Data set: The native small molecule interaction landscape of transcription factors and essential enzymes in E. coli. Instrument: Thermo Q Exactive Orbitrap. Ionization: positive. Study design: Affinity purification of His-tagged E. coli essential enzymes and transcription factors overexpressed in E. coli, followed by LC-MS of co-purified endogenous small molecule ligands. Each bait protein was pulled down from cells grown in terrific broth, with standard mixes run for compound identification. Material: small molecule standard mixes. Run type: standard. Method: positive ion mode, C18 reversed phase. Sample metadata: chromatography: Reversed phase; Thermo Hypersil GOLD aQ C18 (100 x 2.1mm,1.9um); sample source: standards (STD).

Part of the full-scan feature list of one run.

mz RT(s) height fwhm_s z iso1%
269.968 32 2.8e6 5 - -
260.956 32 2.4e6 7 1 4
168.917 32 2.0e6 5 - -
228.965 32 2.0e6 5 - -
301.957 32 1.7e6 5 - -
264.968 32 1.2e6 5 - -
154.008 32 1.2e6 5 - -
213.963 32 1.1e6 5 1 11
195.949 32 1.1e6 6 - -
273.004 32 1.0e6 6 - -
212.934 32 1.0e6 5 - -
245.968 32 9.0e5 5 - -
167.954 32 8.9e5 5 - -
210.954 32 8.2e5 5 - -
223.943 32 7.3e5 8 - -
252.965 32 7.0e5 5 - -
244.936 32 6.9e5 5 - -
174.495 32 6.6e5 5 - -
170.914 32 6.1e5 5 - -
197.947 32 5.7e5 4 - -
186.928 32 5.6e5 7 - -
299.959 32 4.9e5 5 - -
283.923 32 4.9e5 8 - -
179.954 32 4.6e5 5 - -
256.960 33 1.4e8 8 1 4
217.014 33 3.3e7 6 1 4
254.964 33 8.7e6 8 - -
294.991 33 2.0e6 6 - -
283.984 33 1.9e6 6 - -
231.030 33 1.2e6 7 1 6
212.970 33 1.2e6 8 - -
219.949 33 7.4e5 9 - -
218.957 33 6.8e5 14 - -
259.983 33 6.0e5 6 - -
298.962 33 6.0e5 5 - -
387.903 33 5.9e5 6 - -
212.955 33 5.8e5 7 - -
402.890 34 9.5e6 9 1 12
373.887 34 2.2e6 7 - -
400.895 34 1.1e6 9 - -
225.010 34 1.1e6 8 - -
203.452 34 8.6e5 6 - -
324.876 35 9.7e6 17 1 9
284.930 35 5.6e6 13 1 4
240.987 35 3.9e6 9 1 6
255.963 35 1.9e6 8 - -
342.887 35 1.7e6 13 1 10
374.895 35 1.4e6 9 1 11
322.881 35 1.3e6 15 - -
205.970 35 8.7e5 11 - -
296.881 35 8.1e5 12 - -
313.884 35 7.0e5 15 - -
441.803 35 6.6e5 9 1 10
295.873 35 4.5e5 10 - -
366.971 36 9.0e5 5 - -
179.946 36 8.7e5 13 - -
412.850 36 6.4e5 17 1 9
312.925 36 5.5e5 12 - -
178.946 36 3.7e7 15 1 3
176.951 36 2.4e6 14 - -
288.957 36 1.4e6 6 1 6
244.968 36 7.4e5 4 - -
434.888 36 5.4e5 5 - -
277.007 36 5.0e5 5 - -
196.957 37 9.1e6 27 1 3
166.995 37 3.3e6 15 1 4
209.964 37 2.9e6 17 - -
162.974 37 1.8e6 14 - -
194.990 37 1.4e6 18 - -
171.027 37 1.1e6 16 - -
237.960 37 1.0e6 19 - -
182.081 37 8.3e5 5 - -
210.972 37 7.0e5 18 - -
177.949 37 5.9e5 11 - -
194.961 37 5.9e5 29 - -
298.946 37 5.8e5 12 - -
157.011 37 5.4e5 15 - -
180.984 37 4.3e5 35 - -
185.006 38 5.3e5 41 - -
191.972 50 1.0e6 91 - -
262.878 50 4.7e5 116 - -
396.058 54 4.7e5 5 - -
208.883 56 4.8e5 116 - -
386.040 58 4.3e6 8 1 14
264.873 58 3.7e6 114 1 5
238.943 58 1.0e6 119 1 3
394.043 58 8.6e5 7 1 10
281.912 58 6.2e5 130 - -
332.121 59 3.6e7 8 1 12
422.017 59 1.1e6 8 1 16
352.847 68 5.9e5 85 1 8
189.001 71 4.6e5 78 - -
224.927 72 2.0e6 68 - -
342.148 75 1.0e8 10 1 16
246.862 76 1.2e6 23 - -
160.953 76 4.4e5 120 - -
240.159 77 3.0e7 7 1 14
222.149 77 5.9e6 7 1 14
166.086 77 4.8e5 8 1 13
338.052 79 1.5e7 8 1 7
259.079 79 3.4e6 8 1 8
189.026 79 2.3e6 7 1 5
399.974 80 8.1e5 8 1 9
391.971 80 4.3e5 9 1 12
203.016 81 4.6e5 138 - -
315.148 87 4.9e7 9 1 14
270.091 87 1.8e6 8 1 12
224.098 87 9.5e5 8 1 12
176.049 87 7.7e5 8 1 5
244.974 88 3.5e6 6 1 7
216.979 88 5.6e5 8 1 5
282.884 103 2.1e6 86 - -
724.723 110 1.6e6 4 2 78
271.051 123 4.8e6 5 1 12
249.069 124 2.0e7 5 1 13
519.113 124 2.3e6 4 1 27
348.994 124 1.3e6 6 1 14
367.004 124 5.2e5 5 1 15
357.138 125 5.3e5 8 1 16
265.118 126 5.8e6 6 1 14
365.043 126 2.5e6 6 1 16
307.087 126 2.2e6 6 1 14
307.037 126 1.8e6 6 1 12
275.047 126 1.3e6 6 1 12
319.037 126 1.2e6 6 1 16
464.968 126 1.0e6 6 1 20
293.058 126 7.8e5 6 1 13
337.048 126 6.7e5 6 1 20
350.056 126 6.4e5 6 1 19
234.021 126 5.2e5 6 1 10
335.082 126 4.4e5 5 1 16
313.148 128 1.0e8 15 1 18
256.090 128 1.1e6 12 1 14
159.837 128 6.5e5 14 - -
311.132 129 1.0e6 14 1 15
343.159 129 5.7e5 19 - -
395.196 138 5.9e5 5 - -
406.234 139 2.2e7 7 1 23
203.621 139 1.1e6 6 2 24
180.618 140 4.6e5 6 2 22
329.143 141 1.4e6 9 1 19
480.270 142 5.5e5 8 1 30
395.196 146 8.1e7 5 1 25
301.137 165 5.9e5 7 1 18
320.101 166 8.5e5 11 1 15
322.117 173 1.3e7 7 1 17
352.073 175 3.2e6 6 1 17
354.089 175 2.6e6 6 1 17
456.028 175 9.8e5 6 1 17
454.014 175 5.9e5 6 1 20
478.105 177 2.5e6 6 1 26
303.086 182 5.7e6 5 1 17
683.127 182 1.4e6 5 1 33
611.197 182 1.4e6 5 1 31
697.142 182 1.0e6 5 1 31
449.144 182 8.9e5 5 1 19
665.116 182 8.6e5 5 1 32
476.089 182 5.1e5 5 1 22
240.115 183 5.0e7 6 1 14
184.052 183 1.1e7 6 1 9
166.042 183 3.6e6 6 1 10
167.026 183 5.9e5 6 1 11
505.115 187 1.2e6 5 1 27
445.160 187 8.8e5 134 1 25
206.113 189 7.2e5 7 2 29
411.219 190 9.5e7 9 1 25
191.117 190 1.9e6 8 1 12
342.264 190 4.3e5 27 1 23
241.203 191 1.0e6 27 1 5
242.284 193 5.6e5 8 1 19
261.042 194 4.6e5 6 1 7
230.073 195 6.5e7 13 1 15
275.131 195 5.5e7 12 1 17
167.072 195 4.8e5 13 1 15
311.161 198 1.8e6 5 1 21
330.126 198 8.5e5 8 1 20
360.216 198 8.1e5 5 1 23
288.172 198 5.3e5 5 - -
306.205 198 5.0e5 5 1 22
389.104 199 8.2e6 5 1 22
407.114 199 3.6e6 5 1 22
271.169 199 1.2e6 5 1 18
253.158 199 1.2e6 5 1 21
421.130 199 8.9e5 5 1 23
246.862 199 6.3e5 19 - -
289.180 199 5.8e5 5 1 22
387.108 199 5.5e5 5 - -
397.086 199 4.5e5 5 - -
325.171 200 2.1e8 6 1 21
474.173 200 1.8e8 5 1 31
262.102 200 1.9e6 6 1 17
555.058 204 6.6e5 6 1 27
521.110 204 5.6e5 5 1 20
483.128 206 4.3e6 7 1 28
537.047 206 2.1e6 6 1 29
387.155 208 4.2e6 7 1 25
220.088 208 6.4e5 8 1 13
165.069 208 4.3e5 7 1 19
280.169 209 2.6e8 8 1 21
235.111 209 1.0e7 8 1 19
207.643 209 1.1e6 8 - -
217.101 209 7.3e5 7 1 22
207.117 209 6.6e5 8 1 17
194.072 209 4.3e5 7 1 13
407.136 210 7.9e6 5 1 21
245.117 212 1.3e8 6 2 26
489.227 212 8.3e7 8 1 26
312.158 212 2.8e7 6 1 17
344.147 212 1.1e7 6 1 19
246.115 212 4.8e6 6 2 24
241.203 212 2.6e6 11 2 32
231.102 212 1.9e6 6 2 24
284.126 212 1.8e6 6 1 15
315.144 212 1.4e6 6 1 19
315.108 212 1.2e6 6 - -
287.113 212 1.0e6 6 1 13
316.117 212 6.8e5 6 1 19
455.290 212 6.5e5 5 1 28
375.016 212 4.5e5 5 - -
328.152 212 4.4e5 6 - -
303.086 213 3.3e7 5 1 17
277.041 213 2.3e7 5 1 10
376.965 213 6.6e6 5 1 13
389.031 213 6.5e6 6 1 21
380.996 213 5.4e6 5 1 13
362.986 213 5.3e6 5 1 12
299.022 213 5.3e6 5 1 11
407.042 213 3.1e6 6 1 20
633.038 213 2.3e6 4 1 32
369.066 213 1.8e6 10 2 43
606.993 213 1.5e6 4 1 34
191.988 213 1.1e6 5 - -
348.970 213 1.1e6 5 1 10
395.012 213 8.3e5 5 1 17
408.973 213 7.6e5 5 - -
366.936 213 7.1e5 5 - -
351.035 213 6.6e5 5 - -
366.980 213 6.0e5 5 - -
174.961 213 5.7e5 5 - -
387.036 213 5.5e5 5 - -
421.057 213 5.5e5 6 1 25
368.933 213 5.3e5 5 - -
403.011 213 4.5e5 5 1 27
332.998 213 4.3e5 5 - -
342.263 214 3.2e6 6 1 22
354.088 215 7.5e7 6 1 16
332.069 215 2.2e6 7 1 16
432.181 215 1.0e6 6 1 26
400.075 215 5.3e5 6 - -
390.170 216 9.6e5 7 1 27
343.190 217 4.8e7 5 1 23
361.200 217 2.3e7 5 1 22
345.108 217 2.1e7 4 1 18
325.179 217 2.1e7 5 1 24
307.169 217 9.7e6 5 1 23
479.136 217 7.6e6 5 1 25
461.125 217 6.5e6 5 1 25
383.182 217 6.0e6 5 1 23
289.158 217 3.0e6 5 1 22
493.151 217 2.7e6 5 1 27
279.174 217 2.3e6 5 - -
265.158 217 1.9e6 5 1 13
295.169 217 9.6e5 5 1 18
267.174 217 9.3e5 5 1 16
743.376 217 9.1e5 4 1 46
223.111 217 9.0e5 5 - -
171.080 217 8.6e5 5 1 14
297.184 217 8.4e5 5 1 23
277.158 217 8.1e5 5 1 18
821.318 217 7.5e5 4 1 48
237.127 217 7.5e5 5 1 17
173.096 217 7.2e5 5 - -
539.139 217 6.8e5 5 1 32
721.393 217 6.1e5 3 - -
483.122 217 6.1e5 5 1 26
239.143 217 5.7e5 5 1 20
263.143 217 5.5e5 5 1 20
283.169 217 4.9e5 5 - -
477.140 217 4.5e5 5 1 40
463.163 217 4.5e5 5 1 34
249.127 217 4.3e5 5 - -
386.077 218 1.5e6 5 1 16
209.096 220 7.9e5 5 1 17
285.142 221 1.3e8 7 1 18
198.037 221 2.1e7 7 1 12
404.186 221 8.9e6 6 1 24
240.084 221 7.6e6 7 1 18
301.136 221 1.1e6 5 1 19
198.560 221 6.0e5 7 - -
330.149 222 2.8e8 6 1 20
192.118 222 4.8e5 6 1 20
448.155 222 5.7e7 5 1 26
257.080 222 2.0e7 6 1 17
452.148 222 5.1e6 5 1 27
343.026 222 1.5e6 6 1 22
283.107 222 8.0e5 5 - -
378.977 222 5.8e5 6 1 15
271.126 222 4.7e5 6 1 16
360.966 222 4.3e5 6 - -
256.096 223 6.6e7 5 1 16
356.021 223 6.3e6 5 1 20
261.042 223 6.2e6 6 1 10
279.052 223 1.5e6 6 1 9
375.146 223 1.2e6 4 - -
278.078 223 1.2e6 5 1 13
470.125 223 9.7e5 4 1 31
233.047 223 5.6e5 6 - -
210.091 223 5.5e5 5 - -
263.080 223 5.0e5 6 1 12
302.247 226 2.4e8 6 1 21
412.126 226 6.9e6 4 1 26
284.237 226 3.5e6 5 1 21
388.128 226 1.7e6 5 - -
389.136 226 1.6e6 4 - -
801.263 226 1.4e6 3 1 47
172.824 226 1.4e6 5 - -
480.040 226 8.8e5 5 1 35
604.173 226 4.5e5 4 - -
390.144 227 5.4e7 4 1 24
268.108 227 1.5e7 4 1 15
490.069 227 7.0e6 5 1 25
775.327 227 1.6e6 4 1 48
804.325 227 1.4e6 4 1 46
240.113 227 1.2e6 5 1 13
889.241 227 1.2e6 4 - -
169.076 227 8.3e5 5 1 11
262.085 227 6.8e5 4 - -
488.073 227 4.7e5 4 1 42
879.206 227 4.3e5 4 - -
446.185 228 4.0e7 4 1 23
321.101 228 2.5e7 4 1 14
500.104 228 1.7e7 4 1 26
468.167 228 1.4e7 4 1 25
347.080 228 6.3e6 4 1 15
676.265 228 5.0e6 4 1 42
536.081 228 2.7e6 4 1 23
785.406 228 1.7e6 4 1 45
304.074 228 1.6e6 4 1 13
286.064 228 1.4e6 4 - -
498.109 228 1.0e6 4 1 38
892.303 228 1.0e6 4 1 70
882.268 228 9.2e5 4 1 50
256.084 228 8.1e5 3 - -
307.169 228 6.1e5 4 - -
488.051 228 5.4e5 4 1 26
541.107 228 5.3e5 5 - -
872.239 228 4.9e5 4 - -
452.193 228 4.8e5 4 - -
516.148 228 4.4e5 4 - -
315.097 229 7.4e7 5 1 17
373.200 229 6.9e7 4 1 24
271.107 229 4.3e7 4 1 16
347.123 229 3.4e7 5 1 19
254.105 229 2.7e7 4 1 16
369.105 229 2.3e7 4 1 17
355.190 229 2.1e7 4 1 23
393.206 229 1.4e7 4 1 25
239.081 229 1.3e7 4 - -
224.091 229 1.1e7 4 1 12
195.091 229 8.8e6 4 1 13
253.097 229 8.4e6 4 - -
241.097 229 7.8e6 4 1 14
447.048 229 6.1e6 4 1 22
337.179 229 6.1e6 4 1 23
211.086 229 5.3e6 4 1 12
415.188 229 5.3e6 5 1 24
511.142 229 5.2e6 4 1 27
493.131 229 4.0e6 5 1 27
715.221 229 3.3e6 3 1 36
279.174 229 3.0e6 4 - -
525.157 229 2.4e6 5 1 27
194.084 229 2.3e6 4 1 15
319.169 229 2.1e6 4 1 22
329.113 229 1.8e6 5 - -
246.076 229 1.8e6 5 1 14
473.125 229 1.8e6 4 1 26
511.183 229 1.7e6 5 1 31
214.049 229 1.6e6 5 1 13
309.184 229 1.5e6 4 1 22
255.076 229 1.3e6 5 - -
183.091 229 1.2e6 4 - -
212.094 229 1.2e6 5 - -
209.071 229 1.2e6 5 1 10
170.060 229 1.2e6 9 1 13
197.107 229 9.7e5 4 1 15
270.075 229 9.2e5 4 - -
311.163 229 9.0e5 4 1 19
427.119 229 8.6e5 4 1 23
223.086 229 8.2e5 4 - -
412.172 229 8.0e5 5 1 27
287.102 229 7.5e5 4 - -
291.174 229 7.4e5 4 1 26
196.099 229 7.4e5 4 - -
807.388 229 7.4e5 4 1 60
327.195 229 7.4e5 4 1 31
274.070 229 7.2e5 4 - -
409.109 229 7.1e5 4 1 25
237.127 229 6.8e5 4 - -
885.331 229 6.7e5 3 - -
385.079 229 6.3e5 4 - -
